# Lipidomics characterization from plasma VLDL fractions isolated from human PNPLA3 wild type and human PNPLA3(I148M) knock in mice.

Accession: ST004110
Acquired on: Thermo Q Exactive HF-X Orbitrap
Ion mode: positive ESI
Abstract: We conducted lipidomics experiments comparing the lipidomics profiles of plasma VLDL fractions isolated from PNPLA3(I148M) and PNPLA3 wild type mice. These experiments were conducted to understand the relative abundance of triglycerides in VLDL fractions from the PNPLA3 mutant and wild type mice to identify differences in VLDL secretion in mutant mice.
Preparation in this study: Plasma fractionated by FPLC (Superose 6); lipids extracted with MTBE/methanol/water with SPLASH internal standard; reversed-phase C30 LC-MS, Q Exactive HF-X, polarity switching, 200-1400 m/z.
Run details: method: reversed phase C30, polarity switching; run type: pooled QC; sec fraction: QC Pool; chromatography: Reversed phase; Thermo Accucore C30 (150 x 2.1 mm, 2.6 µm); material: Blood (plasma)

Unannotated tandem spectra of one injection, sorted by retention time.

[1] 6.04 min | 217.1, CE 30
masses: [51.8,65.6,68.0,70.8,77.1,102.1,109.1,115.3,129.7,157.1,176.2]
heights: [702,757,725,816,774,712,717,870,734,999,841]

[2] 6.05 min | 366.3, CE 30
masses: [55.6,56.6,59.9,62.7,62.8,65.4,68.0,68.0,70.8,84.4,93.5,107.8,108.5,115.3,138.4,177.5,186.8,223.2,223.3,246.9,301.5]
heights: [483,456,524,527,519,550,557,554,685,501,558,503,543,528,474,588,444,972,999,586,764]

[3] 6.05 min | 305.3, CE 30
masses: [59.3,62.7,62.7,62.7,62.7,63.2,65.2,65.2,65.3,65.3,68.0,70.6,77.1,100.9,115.2,204.2,224.2,251.5,301.5]
heights: [708,501,512,659,452,478,582,524,579,491,666,624,526,618,596,515,999,573,540]

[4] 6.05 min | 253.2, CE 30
masses: [55.1,57.2,58.9,61.0,67.4,68.6,71.5,85.1,85.9,109.4,184.0,204.8,224.2]
heights: [373,435,418,493,430,595,412,450,399,413,463,594,999]

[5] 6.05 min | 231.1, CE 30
masses: [50.9,52.5,52.6,57.4,62.2,62.9,65.6,68.2,74.2,89.6,100.9,103.3,121.2,123.4,220.8]
heights: [147,153,145,154,149,154,161,192,159,144,147,143,204,176,999]

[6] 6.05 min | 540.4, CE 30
masses: [58.2,58.7,61.0,62.8,65.3,65.3,68.0,70.9,73.2,74.2,80.1,88.2,121.8,146.5,150.6,159.2,173.9,222.9,222.9,299.0,301.5,347.4,502.8]
heights: [214,247,220,232,228,308,309,273,223,292,266,257,252,243,276,236,242,999,410,249,337,246,243]

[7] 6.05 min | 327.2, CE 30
masses: [51.8,54.3,57.8,58.7,59.1,59.4,59.7,67.4,68.1,68.1,70.9,71.0,74.0,77.3,98.5,150.2,150.3,209.4,220.8,301.5]
heights: [103,122,138,104,112,113,122,117,115,115,152,120,118,146,131,114,113,105,999,299]

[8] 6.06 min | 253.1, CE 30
masses: [54.2,65.4,65.8,66.6,68.1,70.9,78.9,85.9,95.3,95.5,98.1,99.3,107.2,114.1,114.7,119.5,130.3,136.3,188.9,189.3,225.7,225.7]
heights: [602,533,546,650,612,618,647,617,572,550,512,608,719,591,624,626,604,600,579,575,998,999]

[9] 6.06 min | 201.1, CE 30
masses: [53.7,55.8,57.2,60.2,62.7,62.8,65.2,76.6,85.0,86.9,91.5,102.1,111.9,130.9,187.9]
heights: [689,709,745,665,619,740,764,799,680,665,694,739,999,744,844]

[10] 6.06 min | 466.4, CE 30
masses: [66.8,91.9,94.1,97.2,100.4,115.0,120.4,122.1,174.6,185.6,190.1,203.1,221.5,221.5,231.1,249.1,267.1,269.9,301.5,301.5,311.3]
heights: [182,198,202,169,186,187,168,187,168,173,199,184,999,339,193,174,213,168,214,285,228]

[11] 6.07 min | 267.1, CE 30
masses: [51.6,53.7,60.8,62.9,62.9,65.4,71.0,74.1,77.3,77.3,81.2,81.6,83.3,93.7,96.3,107.6,107.6,119.0,130.9,132.8,154.9,171.8,186.8,221.4,221.4,236.9]
heights: [192,185,186,180,225,245,231,172,174,195,174,176,201,176,199,179,183,215,216,212,211,223,195,999,393,190]

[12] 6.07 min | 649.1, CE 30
masses: [52.9,59.9,62.8,62.9,65.3,68.1,68.2,70.9,71.0,83.1,84.5,92.8,106.9,109.4,119.4,123.9,149.8,190.4,211.4,220.9,252.8,268.7,301.5,354.2,359.7,406.4,461.7,498.4]
heights: [130,124,125,117,133,130,145,132,135,131,128,127,133,117,127,146,122,131,132,999,168,139,239,132,136,138,122,145]
